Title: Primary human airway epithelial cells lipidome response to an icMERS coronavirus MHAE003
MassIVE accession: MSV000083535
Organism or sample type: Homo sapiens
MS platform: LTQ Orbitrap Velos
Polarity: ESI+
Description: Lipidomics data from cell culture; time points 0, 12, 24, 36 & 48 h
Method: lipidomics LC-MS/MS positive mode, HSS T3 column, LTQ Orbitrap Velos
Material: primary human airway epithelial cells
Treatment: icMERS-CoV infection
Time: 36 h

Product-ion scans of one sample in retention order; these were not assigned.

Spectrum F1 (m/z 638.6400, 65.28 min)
97.1012,"8"
102.0549,"3"
111.1169,"7"
125.1325,"2"
262.2534,"2"
282.3135,"2"
283.2632,"7"
298.3077,"1"
300.3257,"14"
311.2930,"3"
338.3747,"2"
339.3229,"3"
340.3164,"1"
356.3876,"3"
368.3525,"3"
382.3697,"2"
407.4134,"2"
424.4143,"3"
526.4423,"1"
578.6223,"2"
620.6329,"11"
638.6375,"100"

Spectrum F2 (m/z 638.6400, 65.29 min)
311.3646,"5"
342.4218,"5"
526.6466,"4"
576.8137,"6"
578.8895,"9"
582.5499,"5"
602.7771,"6"
610.9620,"3"
619.8803,"11"
620.8282,"100"
621.6659,"6"

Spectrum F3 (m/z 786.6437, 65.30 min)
184.0732,"100"
364.2608,"4"
392.2926,"4"
395.3520,"28"
423.3834,"23"

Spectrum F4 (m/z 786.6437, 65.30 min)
184.1183,"21"
364.3912,"75"
392.4164,"100"
393.3804,"3"
395.4879,"32"
423.5195,"30"
645.8434,"4"
768.2275,"6"
768.9025,"31"

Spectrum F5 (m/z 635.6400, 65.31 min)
163.0759,"62"
220.2691,"64"
243.7928,"74"
271.2513,"55"
579.5264,"100"
606.5784,"70"

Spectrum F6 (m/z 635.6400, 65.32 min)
257.2873,"5"
271.0782,"4"
323.4007,"6"
353.4178,"6"
366.4142,"4"
393.1675,"4"
492.3036,"5"
562.5127,"4"
565.7189,"10"
578.7933,"4"
579.6782,"31"
589.8652,"7"
590.8174,"4"
591.9471,"6"
599.9182,"8"
600.9871,"4"
601.9570,"5"
603.8243,"4"
607.9454,"9"
616.9736,"23"
617.8073,"100"
618.8404,"33"

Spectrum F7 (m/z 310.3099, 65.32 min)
123.0951,"5"
141.0840,"8"
151.9380,"4"
211.2632,"6"
213.2403,"100"
214.0465,"7"
233.2802,"8"
250.2602,"48"

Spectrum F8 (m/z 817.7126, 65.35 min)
184.1046,"100"
185.0656,"15"
633.8199,"28"
677.9095,"6"
800.9365,"27"

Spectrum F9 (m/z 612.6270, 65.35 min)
191.1774,"20"
355.2290,"24"
356.2958,"19"
357.2606,"43"
398.4731,"6"
496.7953,"7"
505.9211,"7"
507.8402,"5"
524.8303,"10"
529.8001,"9"
538.8341,"6"
547.8004,"20"
552.7695,"8"
556.6275,"8"
559.7665,"15"
566.7973,"9"
577.0899,"7"
577.9193,"7"
579.1396,"14"
593.8037,"32"
594.8247,"100"
595.7465,"15"

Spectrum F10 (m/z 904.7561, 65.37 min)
549.7272,"15"
575.7145,"27"
577.7147,"9"
587.6392,"9"
597.7292,"6"
603.7948,"13"
605.7025,"16"
613.7439,"10"
615.6557,"11"
631.7034,"11"
633.7311,"6"
755.9478,"7"
842.1648,"14"
845.9917,"7"
851.9529,"28"
854.0000,"94"
869.0350,"11"
870.0773,"100"
871.1344,"8"
886.1908,"18"
887.1378,"75"
888.0520,"18"

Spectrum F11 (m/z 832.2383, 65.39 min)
149.0450,"31"
167.0554,"12"
184.0733,"19"
221.0843,"37"
225.0429,"20"
239.0949,"24"
281.0513,"26"
285.0098,"24"
299.0619,"50"
341.0179,"11"
344.9765,"11"
355.0701,"100"
359.0287,"30"
400.9850,"8"
415.0366,"22"
418.9955,"6"
429.0892,"5"

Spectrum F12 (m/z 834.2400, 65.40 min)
149.0447,"53"
167.0554,"21"
184.0732,"14"
221.0840,"56"
222.0846,"12"
223.0808,"14"
225.0428,"29"
239.0947,"35"
281.0508,"38"
285.0094,"35"
299.0616,"61"
300.0621,"19"
301.0585,"26"
341.0176,"14"
355.0696,"100"
356.0702,"52"
357.0673,"65"
359.0285,"30"
360.0288,"15"
361.0258,"20"
415.0358,"19"
417.0340,"20"

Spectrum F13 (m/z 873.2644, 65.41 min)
184.1432,"33"
185.1595,"12"
186.2280,"4"
578.6606,"4"
590.8306,"4"
599.7056,"4"
616.7654,"4"
687.8353,"100"
688.8916,"8"
710.5050,"3"
741.9611,"5"
760.9691,"5"
774.9718,"4"
787.0269,"3"
796.1379,"3"
797.0314,"3"
812.9739,"6"
815.0236,"6"
816.0220,"3"
818.2489,"4"
855.2280,"27"
856.0592,"20"

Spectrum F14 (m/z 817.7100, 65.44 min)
184.2028,"100"
185.1602,"6"
632.8146,"20"
676.9188,"13"
800.0231,"18"

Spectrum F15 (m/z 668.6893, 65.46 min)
422.6711,"6"
438.6621,"4"
468.6528,"28"
482.6547,"12"
496.6734,"3"
510.6955,"4"
594.8407,"3"
608.9050,"5"
622.9606,"7"
632.9604,"4"
634.9300,"5"
649.9752,"4"
650.9093,"100"

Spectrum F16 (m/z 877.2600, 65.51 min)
575.8845,"14"
576.7369,"8"
579.8441,"6"
592.9285,"12"
595.6935,"7"
602.9003,"20"
603.7760,"7"
691.9076,"7"
692.9479,"6"
694.9362,"7"
696.9844,"15"
698.9272,"9"
804.0648,"8"
816.2677,"8"
818.3224,"31"
818.9796,"100"
825.9827,"14"
833.8945,"13"
842.1935,"9"
845.3040,"8"
859.0898,"47"
860.0934,"80"

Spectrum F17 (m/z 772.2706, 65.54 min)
149.0448,"57"
167.0553,"21"
184.0731,"25"
209.0116,"3"
221.0841,"100"
225.0427,"81"
227.0220,"5"
239.0946,"64"
281.0510,"28"
285.0094,"3"
295.1029,"33"
299.0616,"49"
313.1135,"7"
355.0697,"12"
369.1216,"13"

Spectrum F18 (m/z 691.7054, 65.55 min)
493.7622,"5"
497.7593,"11"
521.6622,"8"
533.7173,"5"
536.7921,"40"
550.7019,"5"
559.6895,"5"
577.7296,"11"
589.8153,"6"
630.9797,"9"
631.9329,"9"
632.8490,"5"
633.7844,"57"
634.9420,"5"
635.8317,"25"
644.9677,"6"
646.1308,"8"
655.8350,"13"
663.9008,"8"
672.9551,"21"
673.8879,"100"
674.8339,"43"

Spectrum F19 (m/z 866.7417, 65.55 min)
95.0858,"6"
101.0456,"6"
120.9662,"13"
146.9814,"43"
184.0729,"100"
207.9977,"99"
225.0170,"6"
264.2693,"11"
335.6867,"6"
335.8878,"6"
392.1860,"8"
426.0082,"6"
496.5447,"18"
497.5488,"25"
537.5736,"8"
659.5984,"19"
681.5788,"14"
682.6580,"9"
683.5627,"6"
683.6545,"52"
807.6440,"26"
855.2101,"7"

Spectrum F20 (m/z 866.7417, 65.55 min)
496.7905,"16"
497.7725,"9"
659.8340,"6"
681.8774,"7"
683.9108,"6"
686.9803,"11"
704.9534,"6"
710.8414,"3"
711.8428,"8"
767.8680,"4"
768.9286,"5"
779.7827,"9"
806.8403,"14"
807.8749,"68"
809.0811,"6"
811.0947,"5"
832.0754,"5"
834.9839,"3"
848.1908,"13"
848.9856,"100"
849.9667,"3"

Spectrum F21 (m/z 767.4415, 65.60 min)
340.1031,"24"
392.2383,"5"
515.5837,"4"
637.1118,"5"
650.9323,"4"
653.8577,"4"
654.8304,"4"
655.8177,"5"
668.8943,"5"
693.9031,"15"
706.9879,"5"
707.8757,"7"
708.7394,"5"
709.8512,"7"
710.7678,"13"
711.7301,"100"
721.8298,"4"
723.7936,"8"
735.8706,"4"
748.9005,"33"
749.8842,"90"
750.6436,"58"

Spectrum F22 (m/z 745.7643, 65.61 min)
184.0585,"15"
185.0721,"4"
603.8541,"7"
604.6963,"66"
685.8055,"5"
687.9459,"4"
689.9050,"9"
701.9783,"3"
710.0092,"9"
713.9253,"6"
727.9321,"100"
728.9583,"11"

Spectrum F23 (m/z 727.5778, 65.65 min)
347.3600,"10"
403.4116,"17"
459.4811,"17"
465.5557,"5"
521.6285,"7"
615.7065,"5"
671.7253,"100"
709.9445,"5"

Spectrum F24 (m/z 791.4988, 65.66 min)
322.1928,"52"
323.1913,"12"
417.6536,"52"
437.6767,"7"
526.6740,"8"
568.8948,"8"
605.8952,"11"
606.8904,"13"
607.8528,"58"
668.9514,"48"
693.9833,"10"
694.9607,"13"
733.4672,"13"
735.9099,"18"
736.7775,"68"
747.2700,"7"
749.9025,"9"
756.1577,"7"
757.0459,"8"
773.9886,"43"
775.0304,"100"
775.8192,"91"

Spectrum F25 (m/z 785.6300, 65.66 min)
184.1640,"28"
390.4225,"22"
391.4029,"10"
392.4439,"17"
393.4568,"10"
629.8777,"5"
644.7694,"8"
653.9567,"12"
654.9255,"8"
668.9712,"29"
672.7014,"5"
673.8052,"5"
725.7723,"27"
726.8319,"8"
727.9702,"13"
728.9365,"6"
729.9386,"9"
741.9486,"8"
750.1593,"9"
766.9600,"39"
767.9857,"100"
768.9847,"10"

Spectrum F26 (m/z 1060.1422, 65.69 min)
431.4551,"14"
524.7769,"100"
525.5562,"4"
536.8782,"27"
550.8479,"4"
1042.3181,"9"

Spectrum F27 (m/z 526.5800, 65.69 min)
507.8718,"100"
508.8674,"7"

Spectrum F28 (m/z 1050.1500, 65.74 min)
524.5759,"47"
525.5795,"100"
526.5829,"49"

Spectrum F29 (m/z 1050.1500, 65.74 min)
524.9017,"71"
525.7778,"100"
526.7063,"34"

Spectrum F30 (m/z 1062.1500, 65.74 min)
104.8707,"4"
106.9158,"4"
113.8686,"3"
237.1585,"4"
300.3246,"4"
419.4912,"3"
431.3039,"9"
432.3058,"6"
459.3328,"7"
486.8576,"3"
524.5748,"100"
525.5770,"32"
526.5826,"17"
536.5756,"13"
537.5770,"25"
538.5926,"64"
552.6104,"6"
612.5708,"3"
647.8345,"4"
773.9023,"4"
829.5148,"3"

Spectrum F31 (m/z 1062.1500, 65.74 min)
431.4758,"4"
432.5048,"5"
474.6653,"4"
475.5619,"4"
510.8181,"7"
524.7761,"100"
525.7941,"48"
526.7508,"26"
536.8140,"12"
537.7397,"22"
538.7555,"84"
552.8586,"10"
1002.2241,"4"
1030.1285,"4"
1044.1821,"12"

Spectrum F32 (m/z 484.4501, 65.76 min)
338.5216,"57"
339.5125,"43"
356.5728,"64"
378.6297,"33"
396.6984,"37"
466.6167,"100"

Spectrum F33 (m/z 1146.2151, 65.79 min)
147.8299,"3"
151.9925,"3"
261.8681,"3"
262.2537,"3"
267.2682,"11"
304.3352,"4"
323.3300,"18"
329.7237,"4"
468.4353,"3"
524.5762,"54"
622.6487,"100"
800.1862,"4"
835.8208,"4"
846.8696,"3"
1110.2629,"5"
1135.2467,"3"

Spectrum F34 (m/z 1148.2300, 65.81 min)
524.7488,"12"
525.7916,"3"
622.8928,"14"
623.8944,"38"
624.8730,"100"
625.5134,"6"

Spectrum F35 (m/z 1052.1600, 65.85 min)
524.5756,"17"
525.5797,"65"
526.5831,"100"
527.5859,"65"
528.5884,"16"

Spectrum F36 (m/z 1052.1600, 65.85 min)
524.8443,"21"
525.8492,"73"
526.8331,"100"
527.8055,"61"
528.8271,"14"

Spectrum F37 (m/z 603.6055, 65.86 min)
253.3018,"3"
309.3866,"5"
333.3878,"4"
379.4600,"9"
431.6944,"3"
435.5353,"13"
477.5836,"13"
487.7534,"3"
491.6875,"10"
501.7255,"4"
519.6820,"16"
529.8148,"4"
533.6591,"7"
545.7792,"4"
547.7213,"7"
557.7572,"4"
567.7956,"11"
573.8403,"7"
584.9830,"7"
585.8387,"100"
586.8263,"5"

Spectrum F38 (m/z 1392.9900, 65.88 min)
289.1086,"28"
581.2227,"24"
646.2140,"20"
719.5461,"31"
806.8413,"31"
858.3848,"22"
870.1482,"100"
892.8359,"29"
918.8081,"29"
946.5614,"22"
956.3966,"49"
958.1232,"21"
1053.2450,"20"
1173.5138,"52"
1238.2432,"37"
1242.1539,"33"
1260.7305,"46"
1290.2831,"28"
1292.5847,"84"
1298.5114,"24"
1332.3191,"33"
1374.6058,"95"

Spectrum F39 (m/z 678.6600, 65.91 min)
578.8491,"6"
590.9329,"4"
620.8602,"21"
622.8103,"4"
642.9405,"4"
659.9124,"15"
660.9318,"100"
661.8137,"14"

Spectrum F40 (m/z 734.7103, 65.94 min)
184.0946,"74"
184.9069,"8"
437.4355,"17"
465.5519,"17"
491.5850,"23"
524.8548,"8"
547.6931,"9"
549.7393,"11"
573.7372,"10"
658.7898,"50"
660.0242,"8"
676.1580,"9"
676.8143,"50"
677.8030,"17"
689.1448,"10"
689.8521,"11"
697.9585,"8"
698.9143,"10"
699.9813,"24"
715.9246,"35"
716.9419,"100"
717.9781,"54"

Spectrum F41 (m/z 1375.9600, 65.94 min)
363.0801,"18"
382.6636,"19"
505.1534,"28"
754.2537,"18"
765.7450,"22"
767.9487,"32"
774.6938,"20"
788.7111,"16"
789.7634,"22"
798.1876,"23"
819.9502,"35"
849.3937,"20"
1007.2296,"22"
1062.9834,"20"
1133.4366,"22"
1172.8068,"27"
1220.2953,"33"
1289.3254,"23"
1293.6268,"18"
1332.7533,"16"
1341.4788,"18"
1358.5562,"100"

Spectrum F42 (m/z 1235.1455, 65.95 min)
524.8989,"30"
526.3468,"25"
533.7264,"26"
577.8088,"33"
604.6046,"52"
605.7946,"89"
632.6919,"47"
634.2831,"27"
658.6285,"45"
660.5811,"35"
693.0201,"25"
702.7137,"44"
711.0699,"100"
712.0714,"45"
836.2028,"28"
968.4431,"34"
985.2230,"35"
994.9355,"30"
1123.3420,"36"
1175.3635,"25"
1199.2158,"26"
1217.3779,"67"

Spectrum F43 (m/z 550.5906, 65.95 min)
95.0857,"13"
97.1013,"9"
109.1013,"9"
111.1169,"5"
121.1014,"5"
123.1170,"6"
135.1168,"3"
256.2639,"3"
282.3161,"4"
284.2950,"100"
292.2995,"6"
293.3033,"7"
294.3156,"46"
296.3313,"50"
297.3347,"7"
298.3113,"6"
300.3260,"23"
312.3264,"4"
531.5714,"7"
532.5825,"26"

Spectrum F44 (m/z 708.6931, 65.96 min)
465.7147,"6"
482.7095,"4"
491.6532,"5"
536.8903,"9"
537.8207,"10"
538.8763,"5"
603.6931,"4"
620.8486,"4"
621.9634,"9"
632.9935,"9"
645.8540,"4"
650.9191,"24"
651.8198,"37"
652.7891,"42"
653.7817,"5"
660.9751,"6"
663.8510,"6"
673.0068,"7"
673.9753,"12"
689.9480,"18"
690.9349,"100"
691.8505,"30"

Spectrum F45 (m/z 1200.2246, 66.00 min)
473.5610,"9"
559.6571,"12"
571.5970,"10"
580.9591,"11"
587.8799,"10"
596.5727,"19"
597.7731,"16"
599.7515,"14"
623.4103,"17"
638.5199,"19"
639.6840,"100"
641.7571,"12"
650.9062,"16"
677.0919,"13"
714.9973,"11"
834.0027,"14"
889.2080,"9"
944.0405,"11"
1112.2413,"9"
1126.6278,"14"
1168.3890,"13"
1182.2267,"62"

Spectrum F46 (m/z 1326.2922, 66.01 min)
647.7045,"43"
662.9496,"33"
664.7205,"53"
672.7382,"30"
696.8846,"28"
699.9579,"47"
710.6542,"37"
722.7117,"37"
760.0243,"57"
764.9056,"36"
803.0417,"100"
914.0996,"50"
978.0192,"52"
989.9260,"37"
1082.0872,"30"
1091.1505,"51"
1119.8020,"54"
1125.9116,"33"
1156.3938,"41"
1267.6785,"35"
1309.4402,"80"
1311.1028,"50"

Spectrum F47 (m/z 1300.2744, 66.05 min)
624.2000,"37"
630.1168,"31"
655.9133,"35"
656.5215,"37"
665.0111,"31"
670.8715,"39"
693.9956,"42"
696.8756,"60"
698.9618,"37"
707.1344,"32"
714.8386,"100"
741.5745,"43"
759.7786,"37"
777.1082,"38"
863.9281,"35"
882.9847,"40"
1085.2773,"32"
1113.9178,"48"
1114.5880,"40"
1206.4614,"48"
1283.3666,"56"
1293.2406,"36"

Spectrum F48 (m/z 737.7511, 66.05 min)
317.3450,"3"
485.8355,"5"
579.8654,"5"
625.9022,"7"
632.9064,"7"
636.8956,"5"
639.6549,"6"
650.9972,"6"
662.1002,"5"
663.8101,"6"
674.9775,"4"
676.9509,"6"
678.6383,"4"
679.8588,"19"
681.7974,"77"
682.9913,"4"
693.0190,"4"
702.1664,"12"
703.0139,"11"
718.7974,"7"
719.9359,"100"
720.9391,"31"

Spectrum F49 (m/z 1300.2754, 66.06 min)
454.7394,"32"
611.7579,"41"
620.9534,"54"
630.3771,"37"
651.8604,"35"
675.9147,"68"
678.7827,"32"
687.8281,"53"
702.0900,"35"
710.7540,"48"
711.8652,"68"
737.3145,"39"
739.7013,"61"
763.9033,"39"
776.8376,"100"
818.9205,"38"
823.9449,"39"
832.9303,"62"
938.9452,"42"
997.9443,"43"
1242.4310,"63"
1282.3844,"55"

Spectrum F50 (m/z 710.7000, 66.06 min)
542.3815,"4"
597.4413,"7"
598.4449,"35"
653.5008,"9"
654.5079,"100"

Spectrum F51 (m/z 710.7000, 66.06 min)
652.8866,"5"
653.7554,"31"
654.7269,"100"
655.6991,"6"
675.8688,"3"
691.9100,"5"
692.9142,"14"
693.8932,"5"

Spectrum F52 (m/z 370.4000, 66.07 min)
116.1517,"9"
136.1235,"8"
195.1450,"18"
215.0188,"10"
233.1913,"8"
244.3034,"15"
295.1755,"21"
296.2833,"10"
329.2533,"53"
353.3089,"100"
354.0527,"17"
354.7526,"8"

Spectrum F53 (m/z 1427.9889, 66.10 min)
550.7397,"5"
575.6766,"13"
576.6583,"32"
577.7714,"39"
578.7955,"11"
580.7521,"6"
804.8180,"4"
822.6425,"5"
823.7439,"10"
824.7660,"6"
825.6349,"4"
833.7330,"6"
834.9692,"10"
849.7606,"26"
850.7502,"76"
851.7206,"100"
852.7661,"62"
853.8442,"31"
861.8601,"6"
878.8972,"11"
879.8594,"14"
880.9237,"7"

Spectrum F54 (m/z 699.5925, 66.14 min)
375.4416,"15"
428.8419,"3"
429.4906,"100"
430.1128,"6"
681.7667,"58"

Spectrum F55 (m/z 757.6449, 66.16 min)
364.4428,"4"
625.9371,"6"
626.9766,"8"
641.0239,"10"
644.8408,"11"
645.8062,"9"
673.0215,"4"
698.0295,"8"
699.0088,"5"
699.8418,"65"
701.1042,"6"
701.9580,"9"
712.0135,"10"
712.8569,"7"
722.1389,"7"
738.9758,"16"
739.9963,"100"
740.9042,"6"

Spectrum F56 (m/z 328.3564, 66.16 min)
85.0912,"10"
166.8637,"8"
195.2144,"5"
198.2419,"9"
200.0146,"5"
239.1932,"6"
253.2292,"6"
267.2867,"19"
268.3335,"28"
271.1838,"5"
301.7036,"8"
311.2984,"100"
312.0355,"18"
312.6729,"9"

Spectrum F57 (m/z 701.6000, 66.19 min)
375.4437,"10"
429.5139,"56"
430.5034,"100"
431.5195,"83"
681.6500,"4"
682.8447,"73"
683.8300,"79"

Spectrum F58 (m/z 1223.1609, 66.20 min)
270.9142,"4"
377.2652,"7"
480.0240,"5"
514.8721,"7"
524.8000,"7"
525.8256,"18"
526.9620,"14"
539.7052,"8"
563.7118,"6"
581.7803,"4"
696.9868,"19"
697.9020,"100"
698.9696,"79"
700.0074,"47"
732.4153,"5"
737.8973,"8"
995.1436,"5"
1043.9025,"5"
1051.0818,"5"
1176.4032,"6"
1180.1718,"8"
1205.7152,"15"

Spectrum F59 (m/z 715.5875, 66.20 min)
97.1012,"3"
102.9848,"33"
120.9953,"100"
193.0160,"11"

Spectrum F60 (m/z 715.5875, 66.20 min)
193.0705,"10"
211.0830,"11"
251.2464,"3"
372.2835,"4"
373.3450,"55"
445.3023,"41"
463.4128,"100"
464.1676,"3"
697.9164,"6"

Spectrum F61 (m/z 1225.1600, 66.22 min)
525.8999,"20"
527.9399,"18"
554.6619,"13"
607.4907,"16"
614.6633,"20"
621.7390,"18"
622.6921,"54"
638.5156,"56"
641.9179,"11"
699.0553,"22"
700.0903,"29"
701.0194,"10"
730.0923,"30"
747.7867,"19"
967.3838,"11"
1067.1360,"12"
1123.2122,"20"
1151.3083,"22"
1166.1578,"11"
1180.8737,"11"
1193.1981,"17"
1207.1825,"100"

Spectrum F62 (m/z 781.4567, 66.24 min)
340.2155,"33"
408.4081,"3"
725.9611,"5"
763.1283,"11"
764.4840,"100"

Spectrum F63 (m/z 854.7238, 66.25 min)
184.1824,"6"
550.7340,"4"
551.8179,"5"
597.7264,"4"
598.6841,"3"
612.7206,"3"
699.7625,"100"
700.6664,"3"
712.7958,"5"
713.8241,"30"
742.8450,"8"
752.8787,"3"
795.9996,"8"
811.9014,"4"
836.0793,"6"
836.9923,"32"
837.8613,"5"
